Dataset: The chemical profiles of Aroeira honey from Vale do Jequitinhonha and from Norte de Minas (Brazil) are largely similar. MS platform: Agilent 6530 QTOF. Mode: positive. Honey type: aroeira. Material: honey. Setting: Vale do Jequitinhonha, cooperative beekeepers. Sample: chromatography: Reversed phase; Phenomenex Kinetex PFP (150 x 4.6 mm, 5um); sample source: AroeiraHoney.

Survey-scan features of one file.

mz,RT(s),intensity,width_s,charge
193.017,532,1.0e3,5,-
256.948,532,9.4e2,6,-
255.116,532,9.4e2,3,-
136.076,532,3.6e3,5,-
170.031,532,2.8e3,4,2
159.042,532,2.7e3,4,-
393.298,532,2.7e3,16,-
208.990,532,2.4e3,5,-
223.001,532,2.2e3,4,-
425.053,532,1.9e3,4,-
943.992,532,1.8e3,8,-
105.044,532,1.7e3,6,-
567.117,532,1.7e3,3,-
403.069,532,1.7e3,4,-
254.954,532,1.7e3,6,-
431.067,532,1.6e3,5,-
315.154,532,1.6e3,11,-
401.033,532,1.4e3,3,-
225.109,532,1.4e3,9,-
607.110,532,1.3e3,3,-
207.031,532,1.3e3,8,-
399.123,532,1.3e3,9,-
629.092,532,1.2e3,4,-
357.116,532,1.0e3,6,-
148.992,532,9.7e2,5,-
300.979,533,3.9e3,5,-
118.980,533,2.5e3,6,-
253.027,533,1.5e3,5,-
321.092,533,1.5e3,5,-
325.274,533,1.2e3,4,-
384.191,533,1.2e3,5,-
285.002,533,1.1e3,3,-
136.049,533,1.0e3,8,-
330.175,533,9.9e2,8,-
303.007,533,9.9e2,4,-
307.150,533,9.3e2,6,-
499.144,533,3.7e3,4,-
414.270,533,3.2e3,7,-
184.027,533,3.1e3,4,2
535.238,533,1.5e3,4,-
170.072,533,1.3e3,5,-
137.963,533,1.2e3,8,-
245.078,533,1.1e3,3,-
225.003,533,9.7e2,4,-
267.062,533,9.6e2,7,-
135.044,534,2.8e3,7,-
105.038,534,1.4e3,6,-
240.974,534,1.2e3,4,-
126.969,534,1.2e3,11,-
345.147,534,1.1e3,4,-
455.153,534,1.1e3,6,-
305.153,534,1.7e3,4,-
195.092,534,1.7e3,3,-
365.107,534,1.2e3,10,-
175.120,534,1.1e3,4,-
315.158,535,2.0e3,11,-
244.941,535,2.0e3,58,-
267.120,535,1.5e3,4,-
149.061,535,1.5e3,6,-
325.269,535,1.0e3,4,-
216.978,535,9.5e2,11,-
465.184,535,9.4e2,3,-
130.065,535,2.3e3,5,-
119.049,535,1.1e3,9,-
124.038,536,9.7e2,8,-
299.104,536,1.7e3,5,-
355.068,536,1.3e3,3,-
344.228,537,1.2e3,5,-
351.189,537,9.3e2,5,-
327.203,538,2.8e3,4,-
204.066,538,9.8e2,2,-
129.053,538,1.0e3,5,-
148.112,539,9.2e2,20,-
104.050,539,2.5e3,6,-
167.033,539,1.1e3,6,-
152.982,539,1.0e3,10,-
152.903,540,1.8e3,19,-
263.073,540,1.7e3,3,-
105.044,540,1.6e3,5,-
323.033,540,1.1e3,3,-
351.132,540,1.1e3,5,-
261.039,540,1.1e3,7,-
143.003,540,9.2e2,5,-
451.213,540,2.6e3,3,-
255.091,540,2.2e3,3,-
325.072,540,2.1e3,4,-
209.086,540,1.6e3,4,-
265.023,540,1.3e3,12,-
101.039,540,1.1e3,2,-
221.113,540,1.1e3,4,-
259.120,540,1.1e3,4,-
121.064,541,3.3e3,5,-
195.157,541,2.3e3,4,-
239.121,541,2.2e3,2,-
461.241,541,1.6e3,4,-
305.158,541,1.5e3,5,-
123.117,541,1.4e3,7,-
253.051,541,1.2e3,5,-
111.081,541,1.1e3,5,-
257.124,541,2.0e3,5,-
209.115,542,3.5e3,4,-
303.105,542,2.3e3,4,-
128.951,542,1.5e3,21,-
271.083,542,1.4e3,3,-
347.119,542,1.3e3,3,-
287.111,542,1.2e3,13,-
133.102,542,1.1e3,4,-
231.080,542,9.5e2,11,-
333.144,542,2.9e3,5,-
225.110,542,1.6e3,8,-
151.030,542,9.3e2,4,-
363.163,543,2.8e3,5,1
261.130,543,1.9e3,16,-
158.155,543,1.0e3,10,-
105.033,543,9.3e2,7,-
126.969,543,9.8e2,5,-
150.112,543,9.2e2,7,-
299.103,544,3.6e3,4,1
347.124,544,1.8e3,9,-
116.930,544,1.4e3,7,-
112.954,544,1.3e3,4,-
153.139,544,9.2e2,4,-
156.079,544,9.2e2,5,-
245.136,544,2.3e3,14,-
215.129,544,1.1e3,3,-
275.147,545,2.5e3,5,-
234.149,545,1.6e3,16,-
284.106,545,1.3e3,7,-
137.965,545,1.1e3,8,-
195.092,546,1.7e3,4,-
267.119,546,1.7e3,7,-
149.096,546,1.6e3,8,-
138.963,546,1.4e3,13,-
152.984,546,9.4e2,3,-
305.153,546,1.7e3,9,-
441.800,546,1.1e3,9,-
109.027,546,1.0e3,6,-
249.111,546,9.9e2,4,-
167.106,547,1.4e3,4,-
347.087,547,1.4e3,5,-
126.967,547,1.2e3,7,-
344.134,547,1.2e3,3,-
133.929,547,1.1e3,6,-
188.071,547,1.1e3,9,-
267.122,547,1.8e3,5,-
366.114,547,1.4e3,5,-
351.094,548,1.1e3,9,-
132.102,548,1.1e3,27,-
345.145,548,1.0e3,6,-
455.154,549,1.8e3,4,-
357.210,549,1.7e3,4,-
377.141,549,1.4e3,8,-
353.303,549,1.3e3,6,-
134.941,549,9.2e2,28,-
309.124,549,2.4e3,5,-
176.987,549,1.7e3,4,-
127.039,549,9.7e2,11,-
289.093,550,2.8e3,4,-
329.173,550,2.4e3,18,-
315.156,550,1.9e3,16,-
127.036,550,9.6e2,6,-
223.098,550,1.4e3,8,-
331.059,550,1.4e3,5,-
349.184,550,1.3e3,6,-
245.095,550,1.1e3,7,-
399.129,550,1.1e3,3,-
250.088,550,9.7e2,3,-
179.070,550,9.4e2,13,-
109.102,551,3.9e3,5,-
105.070,551,2.4e3,5,-
225.059,551,2.2e3,5,-
123.116,551,1.9e3,9,-
379.149,551,1.5e3,8,-
449.192,551,1.4e3,7,-
248.099,551,1.2e3,5,-
124.991,551,1.1e3,7,-
133.103,551,1.0e3,15,-
265.027,551,9.3e2,9,-
261.036,551,3.8e3,4,-
253.053,551,3.5e3,4,-
541.111,551,2.4e3,3,-
309.095,551,2.1e3,4,-
571.141,551,1.9e3,3,-
339.087,551,1.7e3,5,-
237.080,551,1.7e3,5,-
383.029,551,1.6e3,5,-
401.249,551,1.6e3,3,-
533.264,551,1.5e3,4,-
267.065,551,1.5e3,12,-
240.115,551,1.4e3,4,-
597.296,551,1.3e3,4,-
365.227,551,1.2e3,3,-
577.089,551,1.2e3,3,-
581.262,551,1.2e3,4,-
551.253,551,1.2e3,4,-
125.026,551,1.2e3,4,-
409.153,551,1.2e3,4,-
231.083,551,1.2e3,6,-
216.121,551,1.1e3,2,-
123.011,551,1.1e3,5,-
